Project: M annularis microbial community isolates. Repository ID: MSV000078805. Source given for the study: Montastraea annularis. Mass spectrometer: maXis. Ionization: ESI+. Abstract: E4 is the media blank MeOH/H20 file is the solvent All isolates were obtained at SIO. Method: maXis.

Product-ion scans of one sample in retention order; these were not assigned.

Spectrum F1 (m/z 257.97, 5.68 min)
productMz 172.94 | intensity 25,
productMz 198.93 | intensity 26,
productMz 203.52 | intensity 32,
productMz 231.94 | intensity 27,
productMz 232.94 | intensity 26,
productMz 233.95 | intensity 29,
productMz 234.91 | intensity 24,
productMz 234.95 | intensity 100,
productMz 236.51 | intensity 23,
productMz 252.95 | intensity 48

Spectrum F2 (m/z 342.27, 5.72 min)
productMz 106.05 | intensity 100,
productMz 230.93 | intensity 48,
productMz 234.86 | intensity 48,
productMz 299.90 | intensity 57,
productMz 300.88 | intensity 54,
productMz 309.92 | intensity 52,
productMz 310.91 | intensity 60,
productMz 322.49 | intensity 71,
productMz 330.39 | intensity 65,
productMz 342.27 | intensity 55

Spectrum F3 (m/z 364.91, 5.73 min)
productMz 287.89 | intensity 62,
productMz 300.89 | intensity 100,
productMz 300.94 | intensity 61,
productMz 305.86 | intensity 66,
productMz 311.43 | intensity 60,
productMz 316.86 | intensity 59,
productMz 325.68 | intensity 61,
productMz 333.89 | intensity 64,
productMz 337.88 | intensity 61,
productMz 339.40 | intensity 64

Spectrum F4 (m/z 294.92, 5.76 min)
productMz 131.00 | intensity 49,
productMz 173.00 | intensity 54,
productMz 214.92 | intensity 100,
productMz 232.93 | intensity 54,
productMz 252.43 | intensity 52,
productMz 260.91 | intensity 65,
productMz 269.92 | intensity 94,
productMz 270.25 | intensity 59,
productMz 270.92 | intensity 55,
productMz 294.92 | intensity 87

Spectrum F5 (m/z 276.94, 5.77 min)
productMz 154.62 | intensity 22,
productMz 180.95 | intensity 26,
productMz 198.94 | intensity 39,
productMz 216.94 | intensity 55,
productMz 230.93 | intensity 31,
productMz 234.95 | intensity 100,
productMz 235.95 | intensity 24,
productMz 236.94 | intensity 41,
productMz 252.96 | intensity 45,
productMz 257.97 | intensity 44

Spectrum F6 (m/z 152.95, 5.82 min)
productMz 107.05 | intensity 39,
productMz 110.00 | intensity 37,
productMz 116.93 | intensity 47,
productMz 127.55 | intensity 16,
productMz 131.62 | intensity 26,
productMz 134.95 | intensity 80,
productMz 152.91 | intensity 42,
productMz 152.95 | intensity 100

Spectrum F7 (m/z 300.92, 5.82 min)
productMz 230.94 | intensity 54,
productMz 248.94 | intensity 100,
productMz 254.94 | intensity 55,
productMz 259.90 | intensity 52,
productMz 268.42 | intensity 55,
productMz 272.91 | intensity 62,
productMz 275.42 | intensity 53,
productMz 277.58 | intensity 67,
productMz 280.67 | intensity 52,
productMz 290.89 | intensity 53

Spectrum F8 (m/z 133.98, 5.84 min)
productMz 97.96 | intensity 80,
productMz 116.93 | intensity 86,
productMz 124.98 | intensity 100,
productMz 133.98 | intensity 73

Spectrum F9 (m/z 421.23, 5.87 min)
productMz 230.93 | intensity 25,
productMz 334.10 | intensity 26,
productMz 337.90 | intensity 25,
productMz 342.37 | intensity 26,
productMz 344.83 | intensity 25,
productMz 350.90 | intensity 29,
productMz 359.35 | intensity 26,
productMz 392.33 | intensity 27,
productMz 409.82 | intensity 33,
productMz 421.23 | intensity 100

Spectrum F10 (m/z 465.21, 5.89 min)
productMz 335.83 | intensity 65,
productMz 339.86 | intensity 54,
productMz 365.34 | intensity 67,
productMz 383.16 | intensity 63,
productMz 419.18 | intensity 95,
productMz 420.19 | intensity 68,
productMz 424.99 | intensity 56,
productMz 442.20 | intensity 100,
productMz 446.49 | intensity 61,
productMz 447.98 | intensity 55

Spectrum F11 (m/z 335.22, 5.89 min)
productMz 226.07 | intensity 34,
productMz 276.90 | intensity 46,
productMz 294.92 | intensity 55,
productMz 299.89 | intensity 49,
productMz 300.92 | intensity 32,
productMz 303.68 | intensity 32,
productMz 307.55 | intensity 32,
productMz 312.93 | intensity 40,
productMz 322.88 | intensity 37,
productMz 335.22 | intensity 100

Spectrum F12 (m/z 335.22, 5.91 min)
productMz 273.14 | intensity 8,
productMz 284.40 | intensity 9,
productMz 289.36 | intensity 9,
productMz 294.92 | intensity 9,
productMz 300.92 | intensity 10,
productMz 312.93 | intensity 11,
productMz 317.90 | intensity 8,
productMz 324.88 | intensity 8,
productMz 335.22 | intensity 100,
productMz 335.25 | intensity 9

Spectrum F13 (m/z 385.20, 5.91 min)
productMz 199.10 | intensity 15,
productMz 221.91 | intensity 14,
productMz 252.96 | intensity 17,
productMz 282.88 | intensity 15,
productMz 283.89 | intensity 15,
productMz 309.41 | intensity 15,
productMz 313.18 | intensity 64,
productMz 321.21 | intensity 16,
productMz 367.69 | intensity 16,
productMz 385.20 | intensity 100

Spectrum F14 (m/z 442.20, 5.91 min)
productMz 110.98 | intensity 31,
productMz 162.99 | intensity 32,
productMz 261.19 | intensity 29,
productMz 359.88 | intensity 32,
productMz 389.84 | intensity 35,
productMz 394.95 | intensity 29,
productMz 396.86 | intensity 31,
productMz 397.01 | intensity 33,
productMz 401.17 | intensity 100,
productMz 437.26 | intensity 34

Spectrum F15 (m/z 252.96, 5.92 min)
productMz 147.00 | intensity 22,
productMz 194.92 | intensity 23,
productMz 216.94 | intensity 51,
productMz 217.94 | intensity 23,
productMz 223.93 | intensity 24,
productMz 232.98 | intensity 43,
productMz 233.44 | intensity 23,
productMz 234.95 | intensity 100,
productMz 235.95 | intensity 22,
productMz 252.95 | intensity 61

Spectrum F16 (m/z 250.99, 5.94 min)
productMz 145.49 | intensity 26,
productMz 190.96 | intensity 30,
productMz 198.93 | intensity 35,
productMz 214.92 | intensity 31,
productMz 216.94 | intensity 70,
productMz 234.95 | intensity 100,
productMz 248.95 | intensity 32,
productMz 249.14 | intensity 33,
productMz 250.99 | intensity 83,
productMz 251.20 | intensity 27

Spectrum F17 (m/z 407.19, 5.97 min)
productMz 245.88 | intensity 36,
productMz 327.88 | intensity 42,
productMz 344.39 | intensity 33,
productMz 349.00 | intensity 33,
productMz 350.86 | intensity 32,
productMz 364.87 | intensity 34,
productMz 368.21 | intensity 37,
productMz 376.03 | intensity 32,
productMz 385.02 | intensity 32,
productMz 407.19 | intensity 100

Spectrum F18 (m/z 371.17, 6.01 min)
productMz 225.95 | intensity 30,
productMz 248.76 | intensity 30,
productMz 300.91 | intensity 31,
productMz 330.93 | intensity 31,
productMz 338.87 | intensity 31,
productMz 354.89 | intensity 100,
productMz 355.03 | intensity 30,
productMz 368.43 | intensity 30,
productMz 371.17 | intensity 33,
productMz 371.39 | intensity 32

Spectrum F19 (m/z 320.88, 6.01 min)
productMz 201.91 | intensity 59,
productMz 248.20 | intensity 56,
productMz 263.08 | intensity 66,
productMz 264.39 | intensity 72,
productMz 269.92 | intensity 53,
productMz 290.90 | intensity 57,
productMz 298.93 | intensity 57,
productMz 299.91 | intensity 100,
productMz 303.43 | intensity 64,
productMz 311.90 | intensity 80

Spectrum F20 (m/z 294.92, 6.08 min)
productMz 158.93 | intensity 58,
productMz 192.93 | intensity 57,
productMz 200.38 | intensity 59,
productMz 214.91 | intensity 66,
productMz 222.95 | intensity 57,
productMz 224.90 | intensity 59,
productMz 232.93 | intensity 100,
productMz 258.91 | intensity 58,
productMz 259.92 | intensity 59,
productMz 269.92 | intensity 61

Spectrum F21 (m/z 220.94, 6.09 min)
productMz 114.00 | intensity 58,
productMz 120.94 | intensity 45,
productMz 134.94 | intensity 91,
productMz 152.95 | intensity 100,
productMz 162.94 | intensity 72,
productMz 170.97 | intensity 44,
productMz 175.47 | intensity 44,
productMz 180.13 | intensity 54,
productMz 200.00 | intensity 56,
productMz 200.59 | intensity 62

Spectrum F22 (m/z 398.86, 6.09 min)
productMz 144.07 | intensity 59,
productMz 283.27 | intensity 100,
productMz 290.90 | intensity 63,
productMz 326.87 | intensity 64,
productMz 341.55 | intensity 63,
productMz 357.52 | intensity 70,
productMz 368.88 | intensity 90,
productMz 371.39 | intensity 65,
productMz 372.89 | intensity 60,
productMz 396.92 | intensity 65

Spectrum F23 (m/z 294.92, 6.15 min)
productMz 140.92 | intensity 74,
productMz 158.19 | intensity 70,
productMz 186.23 | intensity 94,
productMz 231.94 | intensity 59,
productMz 232.94 | intensity 100,
productMz 240.90 | intensity 52,
productMz 250.94 | intensity 67,
productMz 260.92 | intensity 58,
productMz 261.93 | intensity 60,
productMz 283.92 | intensity 55

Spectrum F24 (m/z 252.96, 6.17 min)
productMz 155.92 | intensity 27,
productMz 178.07 | intensity 28,
productMz 198.93 | intensity 33,
productMz 216.94 | intensity 59,
productMz 227.94 | intensity 29,
productMz 230.93 | intensity 28,
productMz 234.95 | intensity 100,
productMz 235.08 | intensity 30,
productMz 239.94 | intensity 45,
productMz 252.96 | intensity 33

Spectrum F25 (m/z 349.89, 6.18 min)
productMz 95.26 | intensity 62,
productMz 240.90 | intensity 58,
productMz 270.89 | intensity 55,
productMz 271.17 | intensity 57,
productMz 272.89 | intensity 56,
productMz 291.90 | intensity 100,
productMz 313.43 | intensity 57,
productMz 316.07 | intensity 63,
productMz 328.37 | intensity 61,
productMz 339.88 | intensity 57

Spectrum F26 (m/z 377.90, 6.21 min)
productMz 189.96 | intensity 50,
productMz 265.15 | intensity 46,
productMz 272.88 | intensity 100,
productMz 301.36 | intensity 48,
productMz 329.88 | intensity 64,
productMz 330.38 | intensity 57,
productMz 336.54 | intensity 52,
productMz 348.86 | intensity 61,
productMz 368.91 | intensity 56,
productMz 377.90 | intensity 78

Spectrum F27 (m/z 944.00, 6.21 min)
productMz 320.26 | intensity 36,
productMz 331.90 | intensity 53,
productMz 789.81 | intensity 41,
productMz 861.63 | intensity 44,
productMz 884.58 | intensity 51,
productMz 886.59 | intensity 53,
productMz 888.61 | intensity 46,
productMz 907.86 | intensity 38,
productMz 940.32 | intensity 45,
productMz 943.99 | intensity 100

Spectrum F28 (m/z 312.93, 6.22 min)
productMz 134.57 | intensity 23,
productMz 148.97 | intensity 26,
productMz 220.94 | intensity 28,
productMz 255.92 | intensity 25,
productMz 294.92 | intensity 100,
productMz 299.82 | intensity 27,
productMz 301.41 | intensity 26,
productMz 301.90 | intensity 26,
productMz 308.90 | intensity 25,
productMz 312.93 | intensity 31

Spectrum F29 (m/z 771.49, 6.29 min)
productMz 272.18 | intensity 27,
productMz 424.89 | intensity 21,
productMz 591.73 | intensity 26,
productMz 670.69 | intensity 23,
productMz 674.05 | intensity 31,
productMz 685.20 | intensity 27,
productMz 726.74 | intensity 24,
productMz 769.37 | intensity 23,
productMz 771.49 | intensity 100,
productMz 771.78 | intensity 23

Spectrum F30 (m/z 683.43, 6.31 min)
productMz 149.02 | intensity 30,
productMz 260.10 | intensity 31,
productMz 356.12 | intensity 30,
productMz 488.82 | intensity 36,
productMz 512.80 | intensity 27,
productMz 603.02 | intensity 33,
productMz 604.14 | intensity 32,
productMz 606.08 | intensity 30,
productMz 681.54 | intensity 29,
productMz 683.44 | intensity 100

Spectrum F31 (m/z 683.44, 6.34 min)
productMz 237.61 | intensity 17,
productMz 453.24 | intensity 13,
productMz 506.30 | intensity 14,
productMz 507.35 | intensity 18,
productMz 578.78 | intensity 15,
productMz 608.78 | intensity 20,
productMz 623.08 | intensity 15,
productMz 644.33 | intensity 20,
productMz 644.79 | intensity 15,
productMz 683.43 | intensity 100

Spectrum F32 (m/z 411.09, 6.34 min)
productMz 176.90 | intensity 34,
productMz 304.35 | intensity 31,
productMz 350.86 | intensity 25,
productMz 359.24 | intensity 31,
productMz 360.38 | intensity 25,
productMz 366.87 | intensity 31,
productMz 372.84 | intensity 30,
productMz 377.86 | intensity 24,
productMz 394.10 | intensity 28,
productMz 411.09 | intensity 100

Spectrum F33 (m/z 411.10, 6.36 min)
productMz 268.89 | intensity 21,
productMz 323.33 | intensity 21,
productMz 330.39 | intensity 27,
productMz 334.88 | intensity 21,
productMz 350.19 | intensity 23,
productMz 350.88 | intensity 22,
productMz 354.88 | intensity 21,
productMz 365.86 | intensity 22,
productMz 386.91 | intensity 21,
productMz 411.09 | intensity 100

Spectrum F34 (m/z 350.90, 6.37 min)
productMz 163.11 | intensity 45,
productMz 262.92 | intensity 51,
productMz 282.91 | intensity 46,
productMz 286.88 | intensity 44,
productMz 286.94 | intensity 45,
productMz 310.25 | intensity 56,
productMz 318.88 | intensity 49,
productMz 321.39 | intensity 47,
productMz 328.88 | intensity 100,
productMz 332.38 | intensity 47

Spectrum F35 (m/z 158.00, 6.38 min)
productMz 106.49 | intensity 26,
productMz 106.92 | intensity 30,
productMz 106.96 | intensity 39,
productMz 106.99 | intensity 42,
productMz 107.02 | intensity 31,
productMz 116.98 | intensity 33,
productMz 124.98 | intensity 32,
productMz 133.98 | intensity 100,
productMz 134.48 | intensity 28,
productMz 134.98 | intensity 27

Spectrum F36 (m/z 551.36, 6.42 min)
productMz 122.08 | intensity 23,
productMz 448.81 | intensity 17,
productMz 457.32 | intensity 21,
productMz 462.79 | intensity 19,
productMz 471.29 | intensity 17,
productMz 494.38 | intensity 18,
productMz 519.79 | intensity 16,
productMz 533.15 | intensity 17,
productMz 551.35 | intensity 100,
productMz 551.50 | intensity 16

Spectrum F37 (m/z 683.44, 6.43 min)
productMz 353.31 | intensity 19,
productMz 443.29 | intensity 26,
productMz 514.08 | intensity 25,
productMz 552.53 | intensity 24,
productMz 552.81 | intensity 21,
productMz 561.99 | intensity 38,
productMz 577.42 | intensity 27,
productMz 640.74 | intensity 19,
productMz 649.72 | intensity 21,
productMz 683.44 | intensity 100

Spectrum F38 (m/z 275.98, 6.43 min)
productMz 134.94 | intensity 27,
productMz 180.95 | intensity 25,
productMz 198.93 | intensity 44,
productMz 198.96 | intensity 17,
productMz 216.94 | intensity 54,
productMz 230.93 | intensity 17,
productMz 234.95 | intensity 100,
productMz 235.95 | intensity 49,
productMz 248.94 | intensity 18,
productMz 257.97 | intensity 35

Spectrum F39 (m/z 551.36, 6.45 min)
productMz 153.80 | intensity 18,
productMz 367.39 | intensity 15,
productMz 387.84 | intensity 14,
productMz 443.22 | intensity 14,
productMz 458.77 | intensity 15,
productMz 465.25 | intensity 22,
productMz 495.26 | intensity 16,
productMz 500.76 | intensity 16,
productMz 551.35 | intensity 100,
productMz 551.43 | intensity 14

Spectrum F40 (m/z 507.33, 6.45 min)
productMz 171.06 | intensity 26,
productMz 308.92 | intensity 24,
productMz 314.87 | intensity 26,
productMz 425.48 | intensity 23,
productMz 428.83 | intensity 24,
productMz 443.81 | intensity 23,
productMz 449.82 | intensity 30,
productMz 481.99 | intensity 22,
productMz 507.33 | intensity 100,
productMz 507.37 | intensity 34

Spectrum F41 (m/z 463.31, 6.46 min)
productMz 233.05 | intensity 36,
productMz 239.95 | intensity 38,
productMz 301.01 | intensity 36,
productMz 361.48 | intensity 37,
productMz 377.84 | intensity 41,
productMz 398.80 | intensity 36,
productMz 425.50 | intensity 40,
productMz 432.98 | intensity 38,
productMz 447.16 | intensity 34,
productMz 463.30 | intensity 100

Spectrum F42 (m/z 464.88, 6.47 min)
productMz 186.09 | intensity 25,
productMz 196.52 | intensity 32,
productMz 294.36 | intensity 26,
productMz 331.39 | intensity 29,
productMz 354.79 | intensity 28,
productMz 397.83 | intensity 30,
productMz 406.36 | intensity 26,
productMz 419.79 | intensity 25,
productMz 463.30 | intensity 100,
productMz 464.88 | intensity 37

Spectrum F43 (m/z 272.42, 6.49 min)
productMz 126.76 | intensity 44,
productMz 158.93 | intensity 43,
productMz 208.92 | intensity 43,
productMz 208.97 | intensity 46,
productMz 214.92 | intensity 66,
productMz 216.94 | intensity 55,
productMz 232.93 | intensity 51,
productMz 234.95 | intensity 100,
productMz 257.96 | intensity 54,
productMz 257.98 | intensity 42

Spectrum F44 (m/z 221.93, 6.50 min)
productMz 122.06 | intensity 48,
productMz 162.32 | intensity 52,
productMz 162.93 | intensity 100,
productMz 163.94 | intensity 48,
productMz 182.94 | intensity 53,
productMz 187.45 | intensity 56,
productMz 198.93 | intensity 54,
productMz 198.96 | intensity 100,
productMz 202.62 | intensity 78,
productMz 209.95 | intensity 58

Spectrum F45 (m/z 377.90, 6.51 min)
productMz 245.06 | intensity 73,
productMz 298.88 | intensity 69,
productMz 312.37 | intensity 70,
productMz 357.86 | intensity 80,
productMz 359.88 | intensity 77,
productMz 362.88 | intensity 69,
productMz 365.37 | intensity 70,
productMz 366.87 | intensity 77,
productMz 375.25 | intensity 97,
productMz 376.26 | intensity 100

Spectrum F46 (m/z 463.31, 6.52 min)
productMz 207.35 | intensity 13,
productMz 234.90 | intensity 12,
productMz 265.88 | intensity 13,
productMz 272.72 | intensity 13,
productMz 319.71 | intensity 14,
productMz 329.89 | intensity 14,
productMz 397.84 | intensity 13,
productMz 397.94 | intensity 12,
productMz 406.41 | intensity 13,
productMz 463.30 | intensity 100

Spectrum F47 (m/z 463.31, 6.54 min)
productMz 272.91 | intensity 11,
productMz 359.87 | intensity 11,
productMz 368.87 | intensity 14,
productMz 373.16 | intensity 11,
productMz 374.83 | intensity 13,
productMz 377.20 | intensity 11,
productMz 400.18 | intensity 10,
productMz 415.17 | intensity 13,
productMz 463.30 | intensity 100,
productMz 463.37 | intensity 20

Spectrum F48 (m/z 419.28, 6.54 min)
productMz 156.08 | intensity 25,
productMz 311.89 | intensity 25,
productMz 334.86 | intensity 25,
productMz 341.25 | intensity 30,
productMz 358.85 | intensity 31,
productMz 370.86 | intensity 31,
productMz 384.85 | intensity 24,
productMz 386.01 | intensity 24,
productMz 397.18 | intensity 25,
productMz 419.28 | intensity 100

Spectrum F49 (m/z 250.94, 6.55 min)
productMz 200.95 | intensity 26,
productMz 212.92 | intensity 24,
productMz 217.44 | intensity 32,
productMz 222.97 | intensity 25,
productMz 223.94 | intensity 25,
productMz 226.95 | intensity 27,
productMz 230.94 | intensity 30,
productMz 232.93 | intensity 40,
productMz 234.95 | intensity 100,
productMz 250.93 | intensity 27

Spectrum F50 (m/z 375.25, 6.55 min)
productMz 272.81 | intensity 41,
productMz 272.89 | intensity 37,
productMz 299.53 | intensity 37,
productMz 311.98 | intensity 41,
productMz 343.06 | intensity 38,
productMz 346.91 | intensity 41,
productMz 356.88 | intensity 57,
productMz 357.52 | intensity 42,
productMz 359.89 | intensity 37,
productMz 375.25 | intensity 100

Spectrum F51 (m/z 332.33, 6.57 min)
productMz 160.97 | intensity 32,
productMz 231.89 | intensity 29,
productMz 235.43 | intensity 29,
productMz 240.27 | intensity 38,
productMz 290.28 | intensity 25,
productMz 294.91 | intensity 33,
productMz 298.92 | intensity 33,
productMz 304.92 | intensity 28,
productMz 311.41 | intensity 30,
productMz 332.33 | intensity 100

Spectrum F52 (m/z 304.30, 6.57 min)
productMz 182.95 | intensity 35,
productMz 219.99 | intensity 43,
productMz 224.89 | intensity 46,
productMz 224.94 | intensity 44,
productMz 245.89 | intensity 100,
productMz 260.92 | intensity 46,
productMz 261.92 | intensity 38,
productMz 263.91 | intensity 43,
productMz 269.57 | intensity 48,
productMz 304.30 | intensity 39

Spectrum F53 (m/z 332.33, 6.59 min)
productMz 240.27 | intensity 12,
productMz 272.89 | intensity 9,
productMz 274.43 | intensity 9,
productMz 283.90 | intensity 9,
productMz 290.90 | intensity 18,
productMz 291.90 | intensity 10,
productMz 308.91 | intensity 16,
productMz 311.04 | intensity 11,
productMz 312.89 | intensity 10,
productMz 332.33 | intensity 100

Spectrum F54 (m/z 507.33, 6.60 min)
productMz 132.29 | intensity 42,
productMz 204.48 | intensity 43,
productMz 253.87 | intensity 52,
productMz 382.50 | intensity 54,
productMz 430.86 | intensity 45,
productMz 438.18 | intensity 57,
productMz 446.88 | intensity 51,
productMz 470.80 | intensity 43,
productMz 505.32 | intensity 44,
productMz 507.33 | intensity 100

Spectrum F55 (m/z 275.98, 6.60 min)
productMz 180.94 | intensity 34,
productMz 198.93 | intensity 37,
productMz 198.96 | intensity 41,
productMz 214.92 | intensity 40,
productMz 216.94 | intensity 37,
productMz 234.95 | intensity 100,
productMz 236.95 | intensity 44,
productMz 245.11 | intensity 33,
productMz 257.97 | intensity 33,
productMz 259.97 | intensity 34

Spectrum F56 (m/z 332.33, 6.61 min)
productMz 221.87 | intensity 7,
productMz 240.27 | intensity 15,
productMz 268.90 | intensity 7,
productMz 275.89 | intensity 7,
productMz 294.95 | intensity 7,
productMz 299.90 | intensity 7,
productMz 311.45 | intensity 7,
productMz 322.89 | intensity 7,
productMz 327.63 | intensity 8,
productMz 332.33 | intensity 100

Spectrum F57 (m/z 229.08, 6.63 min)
productMz 137.56 | intensity 58,
productMz 140.98 | intensity 46,
productMz 176.44 | intensity 65,
productMz 177.62 | intensity 100,
productMz 187.47 | intensity 50,
productMz 188.43 | intensity 52,
productMz 197.13 | intensity 55,
productMz 217.62 | intensity 52,
productMz 219.94 | intensity 50,
productMz 221.93 | intensity 50

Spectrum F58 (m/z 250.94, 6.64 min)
productMz 167.91 | intensity 34,
productMz 203.94 | intensity 29,
productMz 209.95 | intensity 26,
productMz 214.92 | intensity 23,
productMz 216.95 | intensity 51,
productMz 220.92 | intensity 23,
productMz 226.94 | intensity 42,
productMz 227.95 | intensity 23,
productMz 234.95 | intensity 100,
productMz 239.93 | intensity 35

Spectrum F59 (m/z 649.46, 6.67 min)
productMz 356.94 | intensity 47,
productMz 449.79 | intensity 48,
productMz 453.28 | intensity 48,
productMz 503.78 | intensity 54,
productMz 526.29 | intensity 50,
productMz 536.74 | intensity 57,
productMz 554.79 | intensity 45,
productMz 564.26 | intensity 55,
productMz 647.44 | intensity 50,
productMz 649.45 | intensity 100

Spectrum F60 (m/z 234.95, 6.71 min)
productMz 150.95 | intensity 44,
productMz 176.93 | intensity 42,
productMz 205.47 | intensity 50,
productMz 206.92 | intensity 42,
productMz 212.46 | intensity 43,
productMz 214.92 | intensity 58,
productMz 216.94 | intensity 68,
productMz 216.97 | intensity 58,
productMz 218.64 | intensity 47,
productMz 234.95 | intensity 100
